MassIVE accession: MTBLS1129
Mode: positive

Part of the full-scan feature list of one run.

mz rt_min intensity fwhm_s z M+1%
482.735 6.30 1.5e4 3 2 38
993.120 6.30 9.8e3 2 - -
752.941 6.30 9.3e3 2 1 47
971.592 6.30 8.8e3 2 1 57
647.432 6.30 8.7e3 4 - -
463.761 6.30 7.3e3 3 2 39
760.924 6.30 5.8e3 2 2 77
503.281 6.31 1.1e4 3 - -
582.298 6.31 7.9e3 2 - -
685.389 6.31 6.7e3 3 - -
792.433 6.31 5.6e3 2 1 39
184.073 6.31 4.8e4 3 1 7
269.647 6.31 2.4e4 3 - -
500.677 6.31 2.3e4 1 - -
289.177 6.31 2.1e4 4 2 41
485.777 6.31 7.5e3 3 - -
159.947 6.31 6.4e3 4 - -
291.617 6.31 6.3e3 4 2 28
487.132 6.31 6.1e3 3 - -
140.543 6.31 6.1e3 4 - -
730.405 6.31 5.8e3 3 2 71
136.931 6.31 4.8e3 5 - -
526.300 6.32 5.6e4 3 2 56
356.528 6.32 5.0e4 3 3 53
515.545 6.32 4.7e4 3 - -
280.170 6.32 4.6e4 3 - -
499.206 6.32 4.4e4 2 - -
524.298 6.32 3.9e4 3 2 37
754.989 6.32 3.9e4 3 2 98
267.943 6.32 3.8e4 3 - -
259.658 6.32 2.8e4 4 2 43
991.984 6.32 2.7e4 2 - -
564.315 6.32 2.2e4 4 1 34
499.471 6.32 1.8e4 2 - -
525.298 6.32 1.7e4 3 2 39
258.643 6.32 1.7e4 4 - -
177.957 6.32 1.6e4 4 - -
499.581 6.32 1.5e4 2 - -
517.312 6.32 1.4e4 3 2 35
297.150 6.32 1.3e4 3 2 30
